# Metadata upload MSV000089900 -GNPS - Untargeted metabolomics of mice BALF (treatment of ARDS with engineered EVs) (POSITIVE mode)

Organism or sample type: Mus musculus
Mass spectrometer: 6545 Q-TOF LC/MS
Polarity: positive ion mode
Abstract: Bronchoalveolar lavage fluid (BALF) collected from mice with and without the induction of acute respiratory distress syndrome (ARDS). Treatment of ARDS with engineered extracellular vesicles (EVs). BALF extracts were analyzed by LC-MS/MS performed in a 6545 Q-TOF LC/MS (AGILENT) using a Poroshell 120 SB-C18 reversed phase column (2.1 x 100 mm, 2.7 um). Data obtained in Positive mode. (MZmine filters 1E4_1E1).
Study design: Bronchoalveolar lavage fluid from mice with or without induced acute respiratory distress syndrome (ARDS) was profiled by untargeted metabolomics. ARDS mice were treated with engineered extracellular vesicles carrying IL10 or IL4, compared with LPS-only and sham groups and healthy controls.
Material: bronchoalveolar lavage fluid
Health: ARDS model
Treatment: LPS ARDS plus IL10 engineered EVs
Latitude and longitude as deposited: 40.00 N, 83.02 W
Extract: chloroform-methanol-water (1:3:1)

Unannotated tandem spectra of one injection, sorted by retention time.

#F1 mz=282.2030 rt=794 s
81.0672 <4> 97.0994 <6> 98.9876 <5> 142.9124 <4> 165.0844 <3> 190.0891 <4> 192.8653 <6> 232.9536 <4> 250.1777 <100> 252.9880 <3>
264.1235 <13> 282.2036 <29>

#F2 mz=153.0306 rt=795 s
73.0038 <6> 88.9533 <3> 88.9770 <12> 91.0287 <4> 105.0084 <2> 120.9290 <1> 120.9773 <31> 121.0033 <7> 121.0408 <3> 131.0340 <1>
135.0172 <8> 153.0299 <100>

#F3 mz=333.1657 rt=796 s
85.0650 <2> 109.0612 <4> 161.1296 <5> 165.0838 <4> 215.1061 <6> 215.9842 <7> 219.1680 <1> 226.9838 <6> 241.2645 <1> 255.1309 <7>
256.9966 <7> 266.1593 <10> 266.8611 <2> 278.9091 <5> 282.9298 <12> 282.9840 <1> 283.1360 <3> 284.9054 <5> 287.1262 <4> 298.9039 <1>
314.9817 <3> 315.1622 <10> 315.3256 <2> 317.0306 <1> 333.1671 <100>

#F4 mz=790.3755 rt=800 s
69.0332 <11> 83.0501 <5> 89.0573 <3> 105.0694 <100> 111.0456 <3> 121.0646 <30> 127.0365 <4> 129.0557 <4> 147.0639 <10> 185.0929 <5>
249.1118 <3> 267.1206 <19> 281.1006 <3> 387.1780 <76>

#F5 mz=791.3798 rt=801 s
55.0543 <3> 69.0331 <11> 101.0604 <5> 105.0698 <100> 106.0711 <10> 121.0635 <17> 129.0532 <4> 130.0538 <4> 147.0628 <10> 263.0918 <5>
267.1228 <8> 268.1234 <7> 281.1011 <4> 282.1042 <4> 370.1710 <4> 387.1765 <34> 388.1819 <38> 409.1594 <4>

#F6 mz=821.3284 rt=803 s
151.0750 <5> 320.6958 <4> 409.1603 <100> 410.1613 <10> 435.1591 <40> 532.8055 <3> 637.6382 <4> 649.2849 <3> 660.3129 <5> 698.3760 <4>
739.3653 <3>

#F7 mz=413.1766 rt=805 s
73.0273 <7> 83.0485 <5> 105.0694 <100> 106.0725 <4> 119.0463 <4> 121.0602 <4> 155.0505 <4> 173.0565 <4> 192.0121 <4> 193.1000 <3>
277.0007 <3> 281.1455 <3> 301.1406 <17> 334.9174 <5> 344.9756 <4> 380.8699 <3> 380.9638 <4> 413.1756 <13>

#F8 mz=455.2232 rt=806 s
71.0832 <1> 101.0070 <1> 105.0701 <5> 129.0008 <2> 144.0727 <2> 155.0172 <1> 171.0969 <1> 173.0061 <2> 211.0958 <4> 215.0410 <20>
215.2504 <3> 229.0201 <2> 231.0329 <1> 245.0623 <1> 259.0816 <4> 266.1623 <1> 267.1150 <4> 281.1889 <2> 285.1188 <2> 293.1070 <1>
315.1511 <1> 320.8925 <1> 335.0954 <13> 341.8644 <1> 410.0844 <1> 437.1633 <1> 455.2232 <100>

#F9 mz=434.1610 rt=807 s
143.1064 <4> 227.1405 <1> 237.1429 <1> 289.2997 <3> 304.1481 <1> 341.2015 <4> 341.2242 <1> 383.8593 <1> 383.9069 <1> 387.8939 <1>
398.2415 <2> 401.8919 <1> 401.9147 <2> 402.1140 <1> 402.8342 <4> 402.8895 <1> 403.0735 <1> 415.2421 <3> 416.2361 <6> 417.0608 <1>
430.1898 <1> 434.1608 <100>

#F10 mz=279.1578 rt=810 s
51.0049 <25> 57.0414 <2> 58.9601 <5> 80.9440 <23> 86.0942 <12> 93.0653 <12> 114.9513 <12> 140.9173 <28> 149.0229 <21> 150.0631 <5>
157.0138 <24> 163.1074 <10> 172.1163 <19> 178.9033 <5> 186.8931 <4> 197.0877 <13> 202.8650 <9> 214.9193 <33> 214.9535 <4> 215.0781 <19>
215.1154 <2> 215.9396 <8> 216.9093 <11> 228.9079 <6> 232.9492 <12> 235.1342 <7> 242.9248 <2> 246.9487 <4> 246.9736 <9> 246.9924 <16>
260.8923 <21> 260.9421 <35> 262.9819 <13> 263.1314 <32> 263.1806 <3> 279.1569 <100>

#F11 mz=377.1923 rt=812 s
84.9597 <8> 100.1073 <4> 107.0804 <5> 123.0751 <6> 126.0912 <2> 175.0536 <10> 190.9062 <11> 192.9183 <10> 198.9425 <3> 207.0290 <16>
237.0684 <13> 247.0141 <3> 255.1248 <3> 257.1036 <3> 267.8979 <7> 277.1627 <4> 279.1119 <5> 280.9299 <6> 294.8860 <3> 299.1563 <2>
299.1982 <3> 305.1947 <4> 309.1449 <11> 312.8344 <7> 313.1241 <6> 324.1870 <4> 326.8972 <3> 328.8809 <3> 331.1141 <3> 340.8471 <5>
340.9030 <5> 341.0402 <9> 345.2911 <2> 357.1081 <6> 359.2125 <2> 377.1900 <100>

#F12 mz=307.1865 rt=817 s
57.0302 <6> 84.9592 <1> 88.9763 <3> 95.0876 <2> 104.0101 <1> 127.0723 <4> 130.0470 <3> 135.1141 <2> 144.0145 <10> 146.1104 <1>
163.0774 <1> 173.1957 <1> 199.0623 <8> 202.0145 <2> 203.0574 <2> 207.0238 <1> 214.9292 <8> 214.9621 <3> 215.0183 <2> 230.9278 <3>
231.1200 <3> 233.1880 <2> 243.8838 <3> 244.1320 <4> 247.1274 <6> 247.1707 <1> 256.9790 <11> 257.1174 <1> 259.1314 <4> 263.1313 <1>
263.2009 <2> 270.8949 <1> 275.1240 <1> 288.9188 <1> 307.1867 <100>

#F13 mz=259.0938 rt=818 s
76.0305 <54> 81.0661 <5> 84.9589 <14> 85.1002 <4> 148.9522 <88> 190.9371 <61> 194.9354 <100> 197.0316 <69> 197.1053 <3> 198.9096 <41>
198.9391 <5> 199.1203 <39> 208.9433 <11> 209.0173 <62> 209.1493 <14> 212.9665 <53> 213.9446 <21> 222.9813 <26> 227.1287 <40> 239.0838 <32>
241.0743 <44> 259.0906 <68>

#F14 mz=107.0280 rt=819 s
74.9287 <19> 74.9987 <7> 76.9296 <2> 77.0155 <17> 88.9537 <9> 89.0179 <12> 90.9977 <7> 91.0300 <1> 97.9609 <19> 98.0138 <1>
100.9710 <11> 100.9915 <2> 105.0120 <4> 107.0285 <100>

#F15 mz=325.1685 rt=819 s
56.9654 <8> 84.9587 <18> 95.0848 <29> 121.0982 <9> 126.9994 <7> 137.1304 <13> 142.9394 <11> 148.9351 <15> 156.8772 <11> 188.9181 <13>
188.9679 <12> 200.9153 <10> 201.1526 <8> 202.9641 <9> 204.8894 <10> 209.0720 <15> 209.1446 <7> 214.9127 <9> 214.9401 <10> 237.1406 <7>
243.0112 <8> 246.9835 <16> 251.8952 <16> 258.0825 <15> 261.1045 <6> 262.9901 <11> 263.1612 <15> 269.0227 <8> 270.9216 <29> 275.1478 <18>
279.0195 <100> 279.0544 <13> 292.9736 <6> 293.0701 <15> 293.1689 <9> 307.1768 <16>

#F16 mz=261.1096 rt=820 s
71.0842 <43> 83.0873 <68> 84.9606 <29> 105.0682 <82> 105.1224 <5> 143.0825 <100> 143.1058 <21> 153.0550 <20> 153.0717 <5> 159.0014 <23>
169.0541 <29> 171.0212 <19> 172.0440 <38> 181.1052 <22> 181.1560 <18> 182.9301 <40> 196.8513 <61> 196.9308 <37> 196.9832 <25> 200.9489 <10>
210.9308 <41> 211.0040 <41> 211.0235 <8> 211.7607 <18> 214.8823 <22> 214.9129 <55> 224.9987 <24> 225.9571 <57> 226.0160 <43> 227.1039 <14>
228.8890 <39> 239.2080 <43> 240.9480 <56>

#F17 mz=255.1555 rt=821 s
90.9827 <15> 91.0083 <2> 179.1364 <5> 191.9086 <7> 204.9474 <21> 222.8551 <24> 222.9290 <19> 222.9652 <52> 223.0954 <26> 234.9425 <10>
237.0034 <3> 237.0754 <10> 255.1550 <100>

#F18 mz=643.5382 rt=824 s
129.0918 <3> 144.0772 <5> 198.8955 <4> 274.2733 <34> 275.2740 <7> 281.2590 <11> 282.2584 <100> 283.2610 <12> 300.2671 <8> 326.2674 <29>
344.2786 <8> 369.2753 <12> 370.2735 <47> 527.5455 <3> 581.5197 <4> 607.5177 <41> 607.5912 <4> 608.5372 <4> 608.6398 <4> 625.5291 <3>
627.2775 <3>

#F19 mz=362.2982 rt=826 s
58.0627 <6> 88.0770 <19> 102.0917 <8> 114.0713 <12> 132.0838 <6> 135.0818 <4> 230.2476 <3> 256.2626 <100> 257.2632 <6> 274.2529 <5>
274.2722 <8> 282.2072 <4> 282.2593 <69> 283.2615 <12> 294.8757 <5> 300.2724 <53> 318.2971 <16> 326.2809 <14> 329.9953 <3> 344.2361 <4>
344.2947 <69> 345.2943 <5>

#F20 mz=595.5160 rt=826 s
89.0573 <13> 110.0996 <5> 133.0827 <8> 137.0968 <5> 177.1105 <5> 182.1583 <5> 183.0611 <8> 227.0246 <3> 227.9476 <5> 296.2557 <73>
321.2562 <7> 322.2519 <100> 322.9922 <3> 355.8575 <9> 449.1839 <4> 505.2715 <6> 517.2405 <5> 531.0837 <5> 542.0303 <8> 577.4158 <5>
577.4775 <4>

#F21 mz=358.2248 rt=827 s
69.0336 <4> 157.0879 <3> 170.9931 <6> 198.9363 <8> 201.1226 <10> 210.1525 <13> 211.0793 <14> 256.2629 <55> 279.0817 <3> 280.9134 <8>
281.9330 <4> 282.2120 <23> 294.2026 <8> 294.9106 <7> 295.2119 <8> 299.1425 <4> 310.2096 <11> 311.2012 <16> 312.2203 <100> 326.2861 <12>
358.2258 <59>

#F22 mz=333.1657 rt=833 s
107.0842 <2> 150.0916 <4> 164.0800 <4> 166.9510 <4> 198.9352 <4> 199.0716 <3> 203.0019 <2> 212.2506 <3> 221.0083 <14> 225.0932 <4>
228.9269 <6> 237.1111 <4> 239.0713 <6> 255.1034 <6> 257.1996 <2> 259.0670 <5> 259.0921 <25> 259.2546 <1> 259.3275 <2> 265.0162 <1>
271.1352 <22> 271.9351 <6> 277.0710 <5> 277.1047 <5> 277.8732 <2> 281.0677 <6> 282.8952 <2> 282.9973 <4> 283.2586 <4> 286.9994 <8>
296.9061 <6> 297.1349 <4> 299.1516 <5> 301.0783 <7> 315.1119 <5> 333.1660 <100>

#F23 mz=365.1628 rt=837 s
84.9585 <19> 138.0875 <8> 146.9811 <24> 151.0930 <25> 175.1084 <7> 177.1406 <10> 195.0667 <11> 197.1466 <10> 214.9498 <11> 221.0107 <27>
226.0537 <19> 227.0620 <6> 243.2499 <8> 255.1028 <7> 259.0644 <16> 271.1350 <76> 271.7003 <9> 277.0719 <100> 278.0815 <10> 282.0568 <23>
284.9457 <8> 289.1426 <7> 291.0838 <7> 291.1222 <10> 301.1202 <23> 305.0584 <8> 305.1634 <10> 309.0839 <15> 315.1265 <7> 315.9580 <13>
318.9940 <12> 333.1350 <72> 333.1929 <22> 334.1386 <17> 334.7090 <15> 346.9012 <9>

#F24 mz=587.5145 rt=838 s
67.0153 <2> 89.0602 <11> 102.0658 <2> 114.0702 <5> 117.0925 <2> 133.0831 <7> 144.0764 <3> 146.0603 <3> 166.0903 <2> 210.1088 <2>
212.0986 <2> 230.2468 <15> 231.2560 <6> 242.2462 <2> 246.1388 <2> 250.2000 <2> 272.2569 <6> 291.2700 <4> 298.2539 <9> 300.2727 <2>
316.2654 <7> 342.3130 <4> 358.2447 <2> 372.1664 <2> 372.8198 <3> 419.3199 <2> 423.0965 <2> 429.1031 <3> 437.2307 <3> 455.8848 <4>
499.2606 <2> 523.1829 <2> 536.9630 <5> 555.3118 <3> 569.9724 <2> 587.5139 <100>

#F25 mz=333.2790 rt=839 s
80.0234 <1> 123.0361 <1> 264.9368 <1> 292.2251 <1> 297.2544 <2> 300.8945 <1> 300.9394 <1> 301.0765 <1> 301.1133 <3> 301.1670 <2>
301.7162 <1> 301.8913 <1> 315.1739 <2> 317.7025 <4> 317.7332 <1> 333.2789 <100>

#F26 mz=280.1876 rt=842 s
60.0785 <29> 90.9761 <18> 119.0487 <18> 124.9872 <12> 160.9359 <21> 167.0320 <4> 187.9723 <14> 190.0235 <7> 190.0465 <1> 198.9341 <8>
212.9246 <16> 213.1289 <6> 215.9380 <9> 216.7456 <5> 216.9417 <13> 221.1316 <2> 229.9605 <13> 280.1900 <100>

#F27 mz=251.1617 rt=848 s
81.0729 <54> 84.9580 <64> 101.0591 <17> 108.0792 <21> 133.0603 <27> 133.0778 <8> 137.0007 <23> 137.0926 <12> 142.9807 <49> 149.0565 <42>
168.9919 <6> 174.9292 <25> 174.9617 <46> 174.9886 <25> 181.1189 <16> 183.0224 <31> 186.9833 <29> 187.0413 <4> 189.0023 <7> 191.9686 <30>
200.9215 <32> 201.9605 <15> 202.8563 <16> 203.1160 <78> 204.9842 <26> 206.1181 <36> 214.9446 <100> 218.9327 <13> 218.9964 <15> 219.0305 <36>
232.9530 <29>

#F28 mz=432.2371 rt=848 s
80.9494 <23> 87.0411 <15> 91.0353 <35> 97.0635 <8> 105.0676 <66> 121.0658 <100> 131.0878 <25> 133.0818 <10> 186.2234 <34> 187.0742 <21>
188.0452 <14> 215.1414 <20> 223.0200 <9> 260.1064 <15> 266.1693 <20> 293.2080 <16> 300.2824 <12> 311.7827 <11> 336.1497 <8> 339.8336 <10>
341.9457 <17> 342.3727 <10> 349.8562 <28> 349.8816 <9> 354.7281 <8> 355.2582 <10> 362.2556 <12> 368.0955 <8> 368.8747 <29> 368.9128 <23>
382.3438 <19> 386.9108 <22> 389.0186 <19> 396.3647 <8> 400.1734 <17> 432.2402 <36>

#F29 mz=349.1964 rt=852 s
167.1068 <4> 202.9937 <1> 204.9987 <2> 281.8958 <1> 298.8933 <1> 301.1913 <1> 302.8582 <1> 303.0519 <1> 305.1486 <1> 316.8043 <3>
316.8729 <3> 317.0995 <2> 318.0453 <2> 318.0980 <1> 330.8446 <3> 330.9770 <2> 331.1143 <6> 331.1367 <3> 331.8227 <1> 332.2157 <3>
333.2876 <1> 349.1969 <100>

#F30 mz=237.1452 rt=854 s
56.9638 <70> 84.9576 <29> 87.0247 <20> 90.9743 <68> 91.0534 <36> 96.0799 <92> 101.0074 <76> 101.0291 <12> 107.0840 <37> 110.9569 <60>
119.0460 <58> 140.0847 <54> 140.8326 <12> 142.9811 <10> 144.9342 <33> 148.9557 <30> 158.9736 <12> 159.9417 <49> 160.9758 <21> 163.0407 <14>
172.9491 <20> 173.1638 <7> 173.1957 <3> 175.9830 <33> 178.9802 <37> 186.9722 <8> 190.9410 <99> 191.1357 <50> 200.9282 <49> 204.7946 <100>
205.1461 <67> 218.9407 <86> 218.9941 <60> 219.2134 <6> 224.1847 <60> 237.1426 <68>
